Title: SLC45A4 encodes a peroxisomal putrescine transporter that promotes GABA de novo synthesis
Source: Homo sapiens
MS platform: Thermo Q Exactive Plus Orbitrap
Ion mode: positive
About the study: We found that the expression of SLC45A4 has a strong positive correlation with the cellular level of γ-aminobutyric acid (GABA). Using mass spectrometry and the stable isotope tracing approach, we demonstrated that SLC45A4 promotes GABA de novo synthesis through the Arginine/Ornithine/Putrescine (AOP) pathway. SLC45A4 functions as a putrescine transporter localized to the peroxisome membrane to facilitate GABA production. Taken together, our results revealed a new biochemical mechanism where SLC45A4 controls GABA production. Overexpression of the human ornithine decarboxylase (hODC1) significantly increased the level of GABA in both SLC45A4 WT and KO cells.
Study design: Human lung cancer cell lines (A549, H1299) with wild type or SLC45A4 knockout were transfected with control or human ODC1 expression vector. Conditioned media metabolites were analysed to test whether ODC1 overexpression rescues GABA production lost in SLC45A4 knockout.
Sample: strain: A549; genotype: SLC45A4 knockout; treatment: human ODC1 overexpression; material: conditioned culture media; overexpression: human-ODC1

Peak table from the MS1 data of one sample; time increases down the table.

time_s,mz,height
2,87.092,1.3e5
22,393.298,3.9e4
25,177.038,3.7e4
38,554.906,1.8e5
38,571.932,1.3e5
38,537.878,5.6e4
38,578.906,4.1e4
52,474.291,3.9e4
62,569.937,5.1e4
62,572.934,4.7e4
69,508.319,4.8e4
69,323.197,3.8e4
70,244.191,1.2e5
70,444.379,9.9e4
70,502.317,6.3e4
70,490.345,4.1e4
70,491.292,4.1e4
70,698.498,3.8e4
70,226.180,1.9e5
70,209.154,5.4e4
70,487.297,4.8e4
71,341.316,6.9e4
71,384.347,5.4e4
71,472.327,4.6e4
71,492.324,1.0e5
71,227.128,5.2e4
71,370.296,4.5e4
71,309.217,4.1e4
71,545.350,7.2e4
71,378.321,5.5e4
72,397.306,8.5e4
72,810.550,5.1e4
72,422.347,5.9e4
72,537.340,5.6e4
72,441.332,5.4e4
72,424.363,4.2e4
72,394.316,1.9e5
72,405.261,1.9e5
72,350.290,1.5e5
72,449.287,1.4e5
72,361.234,1.1e5
72,482.369,1.1e5
72,449.349,8.9e4
72,414.321,8.2e4
72,506.330,7.3e4
72,427.304,7.2e4
72,460.270,7.2e4
72,546.400,6.6e4
72,832.562,6.4e4
72,355.246,6.3e4
72,227.200,5.4e4
72,526.431,5.3e4
72,744.510,5.1e4
72,438.343,1.2e5
72,493.313,1.1e5
72,383.279,1.1e5
72,614.447,9.1e4
72,502.374,8.8e4
72,438.379,8.7e4
72,526.395,7.9e4
72,482.405,6.4e4
72,453.168,6.4e4
72,768.538,5.9e4
72,466.374,5.3e4
72,590.426,5.2e4
72,766.524,5.1e4
72,698.468,4.8e4
72,198.149,4.1e4
73,407.302,1.5e5
73,658.473,9.3e4
73,458.347,7.6e4
73,446.254,6.3e4
73,685.435,5.7e4
73,581.366,4.9e4
73,496.347,4.4e4
73,634.452,3.9e4
73,317.209,3.8e4
73,746.526,7.1e4
73,468.317,6.2e4
73,788.536,4.9e4
73,570.457,4.3e4
73,210.041,3.9e4
73,225.196,3.8e4
74,429.302,8.6e4
74,368.425,5.3e4
74,138.066,4.6e4
74,354.264,4.6e4
74,174.128,4.5e4
74,182.139,4.4e4
74,451.314,1.9e5
74,228.196,1.7e5
74,473.328,1.4e5
74,884.594,1.3e5
74,702.500,9.4e4
74,495.340,7.8e4
74,570.422,7.4e4
74,723.512,6.6e4
74,786.521,6.2e4
74,742.495,6.1e4
74,315.328,4.5e4
74,830.547,4.4e4
74,316.321,8.6e4
74,928.619,6.1e4
74,790.552,5.7e4
74,512.343,5.4e4
74,199.073,3.8e4
75,490.330,6.1e4
75,293.196,4.1e4
75,256.263,3.7e4
76,289.293,7.4e4
76,209.138,4.3e4
77,284.331,6.3e4
77,198.185,4.2e4
77,120.056,4.2e4
77,760.585,6.7e4
77,645.430,4.8e4
77,399.178,4.3e4
77,153.103,4.0e4
77,116.107,3.8e4
78,667.443,6.5e4
78,755.495,5.3e4
78,243.082,4.7e4
78,623.416,4.7e4
78,703.470,4.0e4
78,565.375,4.7e4
79,274.274,2.0e5
79,631.414,1.5e5
79,609.401,1.0e5
79,587.387,7.6e4
79,733.482,6.3e4
79,244.264,6.3e4
79,689.456,6.1e4
79,777.508,5.3e4
79,675.440,1.8e5
79,653.427,1.7e5
79,711.468,6.1e4
79,667.944,5.0e4
79,755.997,4.4e4
79,719.466,1.5e5
79,741.981,1.2e5
80,697.453,1.9e5
80,304.285,5.9e4
80,230.140,4.1e4
80,807.518,7.5e4
80,703.575,4.3e4
80,252.189,4.3e4
80,741.479,1.6e5
80,720.469,5.5e4
80,209.173,4.4e4
81,763.492,1.1e5
81,785.505,1.0e5
81,297.217,9.4e4
81,328.212,9.2e4
81,416.249,7.2e4
81,430.265,6.3e4
81,548.364,5.8e4
81,522.356,5.5e4
81,460.311,5.3e4
81,512.986,5.2e4
81,393.265,5.1e4
81,413.250,4.8e4
81,829.532,4.8e4
81,465.286,4.7e4
81,323.197,4.7e4
81,416.286,4.7e4
81,437.291,4.6e4
81,194.147,3.9e4
81,694.422,2.0e5
81,716.435,1.5e5
81,496.339,1.4e5
81,474.291,1.3e5
81,524.371,1.3e5
81,476.307,1.2e5
81,738.448,1.1e5
81,372.223,1.0e5
81,564.359,8.0e4
81,452.278,7.9e4
81,369.223,7.0e4
81,608.386,7.0e4
81,473.301,6.8e4
81,421.260,6.1e4
81,652.412,6.0e4
81,808.020,6.0e4
81,648.380,5.4e4
81,289.126,5.3e4
81,592.390,5.2e4
81,517.328,5.0e4
81,443.273,4.6e4
81,527.661,4.2e4
81,395.239,4.2e4
81,560.328,3.9e4
81,188.128,3.9e4
81,496.304,1.8e5
81,261.131,1.3e5
81,520.333,9.7e4
81,760.461,7.9e4
81,443.233,7.7e4
81,495.314,7.6e4
81,230.248,6.5e4
81,451.288,6.4e4
